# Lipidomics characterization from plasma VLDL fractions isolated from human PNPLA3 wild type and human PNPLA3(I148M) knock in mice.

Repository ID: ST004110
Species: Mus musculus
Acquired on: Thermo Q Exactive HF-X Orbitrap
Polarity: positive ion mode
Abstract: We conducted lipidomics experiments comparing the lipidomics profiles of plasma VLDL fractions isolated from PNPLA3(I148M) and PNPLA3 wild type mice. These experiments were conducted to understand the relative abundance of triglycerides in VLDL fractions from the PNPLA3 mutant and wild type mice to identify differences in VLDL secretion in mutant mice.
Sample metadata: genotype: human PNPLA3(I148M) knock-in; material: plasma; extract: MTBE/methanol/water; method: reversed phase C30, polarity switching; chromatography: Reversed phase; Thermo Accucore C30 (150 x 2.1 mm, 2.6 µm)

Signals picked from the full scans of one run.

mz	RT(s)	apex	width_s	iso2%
281.160	1162	1.3e5	25	-
297.203	1162	1.3e5	10	-
890.724	1163	6.2e5	10	-
319.284	1163	2.4e5	224	-
308.243	1163	2.1e5	298	-
338.108	1163	1.4e5	29	-
419.315	1163	1.4e5	12	-
993.773	1163	1.4e5	5	-
1021.726	1164	3.5e5	5	-
204.160	1164	2.0e5	202	-
895.679	1164	2.0e5	9	-
740.579	1164	1.6e5	25	-
320.256	1164	1.4e5	18	-
409.198	1166	2.0e5	106	-
294.155	1166	2.0e5	268	-
483.272	1166	1.3e5	4	-
229.105	1166	1.3e5	6	-
688.521	1166	1.3e5	8	-
279.144	1167	1.6e5	21	-
262.113	1167	1.5e5	66	-
305.157	1167	1.4e5	11	-
270.156	1167	1.4e5	28	-
443.183	1168	3.1e5	139	-
280.176	1168	2.1e5	253	-
990.756	1169	2.2e5	3	-
293.209	1169	1.5e5	31	-
840.708	1170	2.5e5	16	-
705.591	1170	2.1e5	149	-
257.172	1170	1.5e5	27	-
216.159	1170	1.4e5	32	-
659.514	1170	1.4e5	8	-
751.633	1171	1.8e5	47	-
356.285	1171	1.7e5	11	-
453.398	1171	1.6e5	43	-
689.643	1172	1.6e5	15	-
841.712	1173	1.5e5	8	-
392.288	1173	1.4e5	12	-
210.170	1173	1.4e5	17	-
592.567	1173	1.3e5	10	-
561.572	1173	3.9e5	120	-
309.167	1173	2.0e5	11	-
531.525	1173	1.9e5	12	-
212.176	1173	1.8e5	11	-
549.537	1173	1.6e5	11	-
341.157	1173	1.6e5	37	-
240.181	1173	1.6e5	17	-
243.019	1173	1.6e5	21	-
746.563	1173	1.5e5	17	-
224.917	1173	1.5e5	26	-
301.126	1173	1.4e5	7	-
669.629	1173	1.3e5	10	-
963.686	1174	4.1e5	5	-
986.890	1174	2.9e5	139	-
254.161	1174	1.8e5	412	-
281.160	1174	1.6e5	14	-
311.145	1174	1.6e5	26	-
875.757	1174	1.5e5	13	-
339.250	1174	1.5e5	13	-
740.701	1174	1.4e5	7	-
1013.701	1175	3.0e5	4	-
218.108	1175	1.7e5	191	-
272.186	1175	1.4e5	19	-
251.125	1175	1.3e5	16	-
248.187	1176	1.9e5	33	-
215.175	1176	1.8e5	25	-
294.939	1176	1.7e5	42	-
374.303	1177	4.0e5	136	-
871.679	1177	2.4e5	12	-
432.238	1177	1.2e5	4	-
229.105	1178	1.9e5	34	-
333.240	1178	1.3e5	12	-
1018.787	1179	3.0e5	6	-
266.173	1179	2.3e5	102	-
340.332	1179	1.8e5	33	-
259.152	1179	1.5e5	24	-
413.266	1180	5.1e5	298	-
281.172	1180	1.6e5	63	-
286.238	1180	1.4e5	9	-
620.599	1180	1.3e5	11	-
897.695	1181	4.3e5	9	-
344.176	1181	3.2e5	176	-
746.661	1181	2.1e5	21	-
726.611	1181	2.1e5	68	-
244.141	1181	1.8e5	150	-
271.176	1181	1.3e5	13	-
477.478	1182	2.0e5	48	-
963.777	1182	1.7e5	5	-
408.332	1182	1.5e5	33	-
323.219	1182	1.4e5	10	-
360.180	1183	1.4e5	15	-
691.613	1184	1.6e5	8	-
373.183	1184	1.5e5	24	-
343.154	1184	1.2e5	9	-
659.605	1185	2.1e5	162	-
381.150	1185	1.8e5	91	-
230.124	1186	4.2e5	364	-
791.692	1186	2.1e5	27	-
947.912	1186	1.3e5	4	-
939.685	1187	2.1e5	12	-
311.183	1187	2.0e5	447	-
341.157	1187	1.7e5	19	-
890.725	1187	1.7e5	4	-
414.270	1187	1.6e5	26	-
296.208	1187	1.6e5	6	-
211.144	1187	1.4e5	11	-
325.260	1187	1.4e5	5	-
239.104	1187	1.3e5	6	-
989.702	1188	5.9e5	6	36
242.187	1188	3.3e5	6	-
1011.815	1188	2.5e5	4	-
249.156	1188	2.3e5	147	-
483.272	1188	2.0e5	11	-
242.438	1188	2.0e5	4	-
282.118	1188	1.9e5	116	-
644.495	1188	1.8e5	28	-
372.280	1188	1.7e5	7	-
240.153	1188	1.6e5	31	-
1071.941	1188	1.5e5	14	-
637.625	1188	1.5e5	26	-
765.720	1188	1.4e5	5	-
430.365	1188	1.4e5	5	-
272.970	1189	1.8e5	173	-
212.176	1189	1.4e5	10	-
743.679	1189	1.3e5	12	-
814.715	1189	1.8e5	25	-
419.315	1189	1.5e5	11	-
409.312	1190	3.1e5	159	-
1018.787	1190	1.8e5	5	-
691.612	1190	1.5e5	5	-
283.070	1190	1.3e5	12	-
278.160	1191	1.5e5	55	-
645.667	1191	1.4e5	7	-
542.427	1192	1.9e5	105	-
939.778	1192	1.6e5	8	-
874.699	1193	2.8e5	7	-
311.256	1193	1.9e5	173	-
963.779	1193	1.6e5	4	-
204.124	1193	1.5e5	15	-
991.799	1193	1.5e5	5	-
204.160	1193	1.4e5	5	-
816.709	1194	3.1e5	7	-
323.183	1194	2.1e5	31	-
331.209	1194	2.0e5	228	-
323.145	1194	2.0e5	49	-
356.285	1194	1.9e5	27	-
209.165	1194	1.8e5	19	-
222.135	1194	1.7e5	36	-
453.398	1194	1.5e5	25	-
549.537	1194	1.5e5	12	-
590.607	1194	1.4e5	7	-
291.254	1195	1.6e5	23	-
321.264	1195	1.6e5	14	-
947.712	1196	2.9e5	6	-
226.099	1196	2.3e5	192	-
218.108	1196	1.7e5	14	-
365.192	1196	1.6e5	84	-
224.150	1196	1.4e5	12	-
740.702	1196	1.3e5	6	-
685.555	1197	2.6e5	5	-
689.642	1197	1.8e5	19	-
751.633	1197	1.7e5	27	-
420.332	1197	1.7e5	107	-
261.242	1197	1.7e5	14	-
432.238	1197	1.6e5	17	-
243.019	1197	1.5e5	5	-
240.190	1197	1.4e5	9	-
766.717	1197	1.9e5	42	-
496.385	1197	1.4e5	26	-
283.187	1198	2.0e5	168	-
669.629	1198	1.7e5	9	-
212.176	1198	1.6e5	12	-
252.181	1198	1.5e5	32	-
408.333	1198	1.4e5	11	-
236.195	1199	2.6e5	5	-
341.193	1199	2.2e5	375	-
817.713	1199	2.2e5	24	-
224.916	1199	2.0e5	10	-
236.446	1199	1.9e5	4	-
231.135	1199	1.9e5	30	-
339.214	1199	1.7e5	12	-
645.666	1199	1.7e5	17	-
214.050	1199	1.7e5	14	-
246.120	1199	1.6e5	54	-
407.335	1199	1.6e5	6	-
293.172	1199	1.6e5	16	-
859.763	1199	1.6e5	10	-
259.152	1199	1.5e5	10	-
230.248	1199	1.5e5	19	-
499.404	1199	1.3e5	10	-
1020.802	1200	6.0e5	6	-
1011.814	1200	2.5e5	6	-
236.438	1200	2.3e5	10	-
992.772	1200	2.0e5	5	-
325.198	1200	2.0e5	102	-
338.218	1200	2.0e5	158	-
956.771	1200	1.9e5	4	-
1000.800	1200	1.8e5	7	-
221.101	1200	1.7e5	5	-
313.198	1200	1.7e5	45	-
373.183	1200	1.7e5	27	-
